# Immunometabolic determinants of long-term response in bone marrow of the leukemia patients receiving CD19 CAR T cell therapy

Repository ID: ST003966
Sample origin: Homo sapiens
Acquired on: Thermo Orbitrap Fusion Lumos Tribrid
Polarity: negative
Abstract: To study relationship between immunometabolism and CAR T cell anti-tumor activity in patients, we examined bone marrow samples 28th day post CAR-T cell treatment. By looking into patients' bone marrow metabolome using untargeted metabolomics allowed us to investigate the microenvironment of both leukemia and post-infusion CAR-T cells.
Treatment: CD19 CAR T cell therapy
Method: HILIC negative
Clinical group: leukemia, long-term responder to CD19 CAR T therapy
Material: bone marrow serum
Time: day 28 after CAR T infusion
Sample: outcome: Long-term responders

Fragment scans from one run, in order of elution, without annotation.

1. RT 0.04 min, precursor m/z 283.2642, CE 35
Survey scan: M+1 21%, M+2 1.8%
#m/z abundance
61.9880 12
283.2636 1000

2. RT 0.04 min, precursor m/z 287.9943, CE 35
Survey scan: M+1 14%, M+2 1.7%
#m/z abundance
59.0134 1000
125.9409 12
143.9514 37
185.9618 16
203.9722 18
227.9724 16

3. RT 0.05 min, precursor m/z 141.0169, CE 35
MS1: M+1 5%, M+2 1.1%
#m/z abundance
59.0134 1000

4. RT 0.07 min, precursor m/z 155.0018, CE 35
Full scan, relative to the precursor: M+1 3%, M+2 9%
#m/z abundance
59.0134 1000
76.9696 12

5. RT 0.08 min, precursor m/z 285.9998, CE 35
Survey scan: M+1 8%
#m/z abundance
59.0134 1000
61.9880 19
83.9307 11
98.9542 18
99.9254 29
100.9332 45
114.9489 15
116.9280 45
123.9465 12
141.9570 26
142.9435 34
158.9385 31
183.8544 13
201.9777 16
225.9774 15

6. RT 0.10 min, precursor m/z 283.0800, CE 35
#m/z abundance
59.0135 266
265.2535 161
268.0556 418
283.0794 1000

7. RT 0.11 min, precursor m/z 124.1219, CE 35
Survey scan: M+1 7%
#m/z abundance
41.9981 321
61.9880 99
66.0346 116
94.0295 83
124.1212 1000

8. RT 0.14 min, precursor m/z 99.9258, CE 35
#m/z abundance
59.0134 1000
99.9253 13

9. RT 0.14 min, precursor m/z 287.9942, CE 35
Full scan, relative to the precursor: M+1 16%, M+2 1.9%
#m/z abundance
59.0134 1000
143.9514 34
203.9722 31
227.9723 18

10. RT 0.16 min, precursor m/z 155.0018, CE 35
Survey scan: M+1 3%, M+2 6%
#m/z abundance
59.0134 1000
76.9697 13

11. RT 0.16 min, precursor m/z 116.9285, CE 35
#m/z abundance
59.0134 20
73.0291 13
99.9253 1000
116.9279 606

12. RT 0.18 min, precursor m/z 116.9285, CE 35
#m/z abundance
59.0134 226
71.0500 19
73.0292 18
100.9254 1000
107.1194 11

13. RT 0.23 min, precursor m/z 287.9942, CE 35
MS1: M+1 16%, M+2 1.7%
#m/z abundance
59.0134 1000
143.9514 35
203.9722 30
227.9723 18

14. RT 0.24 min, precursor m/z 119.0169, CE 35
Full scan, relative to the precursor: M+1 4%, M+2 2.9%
#m/z abundance
59.0134 1000

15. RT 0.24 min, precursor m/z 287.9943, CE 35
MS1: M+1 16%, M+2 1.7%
#m/z abundance
59.0134 1000
60.0168 127
144.9514 20
204.9729 14
228.9734 10

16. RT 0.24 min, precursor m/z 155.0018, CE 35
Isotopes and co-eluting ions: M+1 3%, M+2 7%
#m/z abundance
59.0134 1000
76.9696 12

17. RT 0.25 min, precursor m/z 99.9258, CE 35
#m/z abundance
59.0134 1000

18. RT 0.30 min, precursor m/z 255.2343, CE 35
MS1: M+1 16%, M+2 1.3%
#m/z abundance
59.0135 30
59.0152 11
61.9881 18
76.9698 13
79.9570 17
87.8861 11
94.0029 10
97.9310 10
99.9256 11
116.9282 23
149.1104 13
154.9470 107
172.9578 31
219.8449 13
255.2325 1000

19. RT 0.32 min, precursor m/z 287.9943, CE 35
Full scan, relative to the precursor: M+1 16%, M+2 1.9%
#m/z abundance
59.0134 1000
143.9513 34
203.9722 34
227.9723 16

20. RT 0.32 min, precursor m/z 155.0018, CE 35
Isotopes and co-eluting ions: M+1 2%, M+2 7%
#m/z abundance
59.0134 1000
76.9696 13

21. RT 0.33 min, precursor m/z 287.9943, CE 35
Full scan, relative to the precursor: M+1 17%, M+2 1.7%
#m/z abundance
59.0134 1000
60.0168 114
61.9879 11
144.9515 18

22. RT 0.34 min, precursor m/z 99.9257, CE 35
#m/z abundance
59.0134 1000
99.9253 13

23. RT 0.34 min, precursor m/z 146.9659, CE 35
#m/z abundance
41.9981 12
45.9930 11
57.9753 21
59.0135 17
61.9879 1000
89.0240 30

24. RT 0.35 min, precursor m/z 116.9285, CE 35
#m/z abundance
59.0134 19
73.0291 11
99.9252 1000
116.9279 575

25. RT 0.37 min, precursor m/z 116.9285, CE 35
#m/z abundance
59.0134 225
60.9747 13
71.0500 13
73.0292 17
90.0345 14
94.8645 11
100.9254 1000
104.9972 10

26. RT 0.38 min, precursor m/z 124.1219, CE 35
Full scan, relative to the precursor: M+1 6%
#m/z abundance
41.9981 477
66.0347 109
79.9570 65
94.0295 83
124.1213 1000

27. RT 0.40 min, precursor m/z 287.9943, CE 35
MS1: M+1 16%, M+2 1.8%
#m/z abundance
59.0134 1000
143.9514 32
203.9723 32
227.9724 17

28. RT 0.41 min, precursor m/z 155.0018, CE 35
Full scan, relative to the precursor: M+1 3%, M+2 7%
#m/z abundance
59.0134 1000
76.9696 11

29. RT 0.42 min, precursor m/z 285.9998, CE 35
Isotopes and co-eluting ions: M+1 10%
#m/z abundance
59.0134 1000
61.9880 14
98.9541 12
99.9253 19
100.9332 30
114.9488 16
116.9280 42
123.9466 12
141.9569 26
142.9437 24
158.9386 18
201.9780 17
225.9774 17

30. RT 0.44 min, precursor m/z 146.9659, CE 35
#m/z abundance
41.9982 11
59.0135 14
61.9879 1000
89.0240 24

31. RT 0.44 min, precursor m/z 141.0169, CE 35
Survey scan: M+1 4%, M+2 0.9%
#m/z abundance
59.0134 1000

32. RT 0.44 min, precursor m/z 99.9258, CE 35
#m/z abundance
59.0134 1000
99.9253 12

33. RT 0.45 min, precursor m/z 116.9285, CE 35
#m/z abundance
59.0134 18
99.9252 1000
116.9279 576

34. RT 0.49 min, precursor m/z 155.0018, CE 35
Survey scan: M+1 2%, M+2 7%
#m/z abundance
59.0134 1000
76.9696 12

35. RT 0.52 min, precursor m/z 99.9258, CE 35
#m/z abundance
59.0134 1000
99.9253 13

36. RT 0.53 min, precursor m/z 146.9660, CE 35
#m/z abundance
57.9752 17
59.0136 10
61.9879 1000
89.0240 13

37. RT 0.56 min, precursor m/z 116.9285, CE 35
#m/z abundance
49.9222 11
59.0134 225
60.9748 12
71.0499 23
73.0292 20
75.0714 10
100.9254 1000

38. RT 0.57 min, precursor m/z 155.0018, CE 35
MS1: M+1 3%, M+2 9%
#m/z abundance
59.0134 1000
76.9696 13

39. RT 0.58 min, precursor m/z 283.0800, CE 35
#m/z abundance
59.0135 221
61.9881 123
83.9167 85
96.9595 97
131.8753 81
132.1251 83
158.8204 85
242.7285 87
268.0559 312
283.0791 1000

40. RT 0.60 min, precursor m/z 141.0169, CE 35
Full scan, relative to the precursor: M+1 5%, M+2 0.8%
#m/z abundance
59.0134 1000

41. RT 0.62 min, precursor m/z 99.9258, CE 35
#m/z abundance
59.0134 1000
99.9253 12

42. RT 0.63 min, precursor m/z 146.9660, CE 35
#m/z abundance
57.9753 15
59.0135 12
61.9879 1000
89.0240 18

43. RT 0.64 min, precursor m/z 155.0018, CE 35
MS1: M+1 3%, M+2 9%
#m/z abundance
59.0134 1000
76.9696 13

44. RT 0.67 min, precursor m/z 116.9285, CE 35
#m/z abundance
59.0134 202
71.0499 15
73.0291 12
99.9256 13
100.9254 1000

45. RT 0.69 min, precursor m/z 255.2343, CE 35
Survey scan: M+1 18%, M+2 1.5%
#m/z abundance
59.0135 288
61.9881 199
91.0591 135
116.9279 1000
128.8320 129
153.9035 152
155.9464 196
238.9503 182

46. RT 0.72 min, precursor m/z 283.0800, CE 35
#m/z abundance
46.0059 78
53.0131 85
58.9437 88
59.0136 177
61.9880 128
106.1136 77
162.9561 82
221.1502 85
257.7365 82
268.0561 309
283.0793 1000

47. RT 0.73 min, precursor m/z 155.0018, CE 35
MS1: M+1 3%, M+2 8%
#m/z abundance
59.0134 1000
76.9696 12

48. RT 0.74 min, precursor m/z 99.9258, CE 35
#m/z abundance
59.0134 1000
99.9253 11

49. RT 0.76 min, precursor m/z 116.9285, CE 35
#m/z abundance
59.0134 16
99.9253 1000
116.9280 586

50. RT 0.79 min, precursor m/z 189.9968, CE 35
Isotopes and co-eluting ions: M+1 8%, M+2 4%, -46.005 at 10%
#m/z abundance
40.0189 36
102.0344 1000
110.0323 17

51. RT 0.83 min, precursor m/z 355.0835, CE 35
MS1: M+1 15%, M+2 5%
#m/z abundance
59.0135 21
61.9879 63
70.9004 13
79.9569 244
80.9647 368
150.0680 25
180.7961 17
183.0118 19
187.0066 24
192.1150 71
193.1226 604
218.9661 16
266.9819 13
273.0791 1000
273.1318 47
349.8611 16

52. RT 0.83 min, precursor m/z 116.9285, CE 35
#m/z abundance
59.0134 15
99.9253 1000
116.9279 567

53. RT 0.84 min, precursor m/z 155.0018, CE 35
#m/z abundance
59.0134 1000
76.9696 10

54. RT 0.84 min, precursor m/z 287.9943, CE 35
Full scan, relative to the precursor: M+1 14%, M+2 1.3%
#m/z abundance
59.0134 1000
99.9253 11
100.9254 13
143.9514 35
203.9722 30
227.9723 15

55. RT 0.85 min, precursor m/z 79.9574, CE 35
#m/z abundance
41.7576 11
48.1101 13
50.7282 13
52.3658 10
62.6132 12
63.9621 11
65.5157 13
79.9569 1000

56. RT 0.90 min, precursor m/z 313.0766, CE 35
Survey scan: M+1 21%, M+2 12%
#m/z abundance
59.0133 28
59.9669 11
74.9903 212
80.9163 34
83.9825 10
91.0215 1000
93.0008 106
185.0071 86
185.0158 14
186.0150 23
199.1692 13

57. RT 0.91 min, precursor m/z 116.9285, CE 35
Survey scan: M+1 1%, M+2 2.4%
#m/z abundance
57.9753 62
59.0134 14
99.9253 1000
116.9279 546

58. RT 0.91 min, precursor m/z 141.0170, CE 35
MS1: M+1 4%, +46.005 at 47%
#m/z abundance
59.0134 1000

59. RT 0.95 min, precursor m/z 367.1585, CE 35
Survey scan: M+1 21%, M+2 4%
#m/z abundance
96.9596 1000
367.1583 75

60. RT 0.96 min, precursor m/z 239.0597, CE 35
#m/z abundance
59.9669 49
61.9928 30
74.9903 1000
75.9899 281
75.9939 64
91.0216 528
92.0211 201
92.0248 71
93.0008 228
94.0005 68
102.1327 27
114.0490 30
149.0089 84
150.0086 80
174.2263 28
224.0275 701

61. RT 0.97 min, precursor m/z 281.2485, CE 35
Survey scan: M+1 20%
#m/z abundance
281.2116 7
281.2189 6
281.2480 1000
281.2772 6
281.2844 7

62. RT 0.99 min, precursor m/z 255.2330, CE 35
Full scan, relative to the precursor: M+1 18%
#m/z abundance
255.2009 7
255.2326 1000
255.2639 7

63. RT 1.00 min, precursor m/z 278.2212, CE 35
#m/z abundance
58.0256 485
168.9062 479
212.8663 574
239.7996 551
278.2196 1000
